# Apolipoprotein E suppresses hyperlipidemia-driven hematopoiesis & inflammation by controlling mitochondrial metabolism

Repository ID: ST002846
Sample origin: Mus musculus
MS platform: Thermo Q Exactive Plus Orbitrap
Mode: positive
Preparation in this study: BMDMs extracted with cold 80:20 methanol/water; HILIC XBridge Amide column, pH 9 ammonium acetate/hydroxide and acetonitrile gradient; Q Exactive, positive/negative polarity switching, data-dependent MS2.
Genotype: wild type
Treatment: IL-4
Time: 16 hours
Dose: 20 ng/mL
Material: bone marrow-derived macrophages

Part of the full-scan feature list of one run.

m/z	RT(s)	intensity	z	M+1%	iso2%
309.1262	471	1.3e6	-	-	-
133.0992	471	1.2e6	-	-	-
318.1347	471	9.5e5	-	-	-
202.1072	471	9.3e5	-	-	-
132.1584	471	8.3e5	-	-	-
172.0965	471	7.4e5	-	-	-
190.1071	471	7.2e5	-	-	-
136.0616	471	6.8e5	-	-	-
132.1191	471	6.8e5	-	-	-
130.0862	471	6.7e5	-	-	-
189.0575	471	5.4e5	-	-	-
217.0817	471	5.2e5	-	-	-
355.1117	471	5.0e5	-	-	-
184.0965	471	5.0e5	-	-	-
290.1957	471	4.4e5	-	-	-
292.1749	471	4.4e5	-	-	-
144.0655	471	4.1e5	-	-	-
152.0703	471	4.0e5	-	-	-
132.1115	471	3.6e5	-	-	-
132.0852	471	3.4e5	-	-	-
246.1140	471	3.3e5	-	-	-
203.1022	471	3.3e5	-	-	-
69.0699	471	3.2e5	-	-	-
204.0866	471	3.0e5	-	-	-
129.0658	471	2.9e5	-	-	-
276.1800	471	2.8e5	-	-	-
311.1244	471	2.7e5	-	-	-
424.1529	471	2.6e5	-	-	-
188.0916	471	2.6e5	-	-	-
348.2010	471	2.6e5	-	-	-
275.1098	471	2.6e5	-	-	-
219.1365	471	2.6e5	-	-	-
120.0654	471	2.5e5	-	-	-
324.0908	471	2.4e5	-	-	-
232.1178	471	2.2e5	-	-	-
313.1042	471	2.2e5	-	-	-
160.0425	471	2.1e5	-	-	-
295.1510	471	2.1e5	-	-	-
315.1119	471	2.0e5	-	-	-
334.1855	471	1.9e5	-	-	-
155.0699	471	1.8e5	-	-	-
228.1955	471	1.8e5	-	-	-
69.0448	471	1.7e5	-	-	-
297.1303	471	1.7e5	-	-	-
182.0802	471	1.7e5	-	-	-
195.1222	471	1.7e5	-	-	-
132.8116	471	1.6e5	-	-	-
200.1643	471	1.6e5	-	-	-
196.1180	471	1.5e5	-	-	-
210.0790	471	1.4e5	-	-	-
192.1017	471	1.4e5	-	-	-
156.1017	471	1.4e5	-	-	-
114.0549	471	1.3e5	-	-	-
226.1068	471	1.3e5	-	-	-
186.1122	471	1.3e5	-	-	-
172.1330	471	1.2e5	-	-	-
255.1588	471	1.2e5	-	-	-
196.0966	471	1.2e5	-	-	-
122.0962	471	1.1e5	-	-	-
154.0860	471	1.1e5	-	-	-
156.9587	471	1.0e5	-	-	-
244.0926	471	9.6e4	-	-	-
216.1230	471	9.6e4	-	-	-
187.0963	471	9.5e4	-	-	-
88.1120	471	9.0e4	-	-	-
84.0443	471	7.7e4	-	-	-
105.9534	471	7.4e4	-	-	-
226.1281	473	1.6e6	-	-	-
104.0705	473	6.9e5	-	-	-
218.1274	473	5.3e5	-	-	-
142.0860	473	4.5e5	-	-	-
410.1371	473	3.4e5	-	-	-
247.0576	473	3.2e5	-	-	-
243.1337	473	2.7e5	-	-	-
237.0866	473	2.3e5	-	-	-
84.0807	473	2.2e5	-	-	-
218.1527	473	2.2e5	-	-	-
132.8087	473	2.1e5	-	-	-
131.4003	473	2.0e5	-	-	-
224.1125	473	1.9e5	-	-	-
320.1697	473	1.7e5	-	-	-
154.0610	473	1.7e5	-	-	-
274.1646	473	1.4e5	-	-	-
104.0817	473	1.4e5	-	-	-
86.0936	473	1.3e5	-	-	-
100.0756	473	1.3e5	-	-	-
200.0915	473	1.2e5	-	-	-
110.0270	473	1.2e5	-	-	-
260.1602	473	1.1e5	-	-	-
168.9604	473	1.1e5	-	-	-
84.0573	473	1.1e5	-	-	-
124.0392	473	1.1e5	-	-	-
218.0180	473	1.1e5	-	-	-
278.1595	473	1.1e5	-	-	-
120.9821	473	9.7e4	-	-	-
272.1854	473	9.5e4	-	-	-
218.1473	475	2.7e5	-	-	-
156.9837	475	2.5e5	-	-	-
132.0901	475	2.3e5	-	-	-
271.0962	475	1.5e5	-	-	-
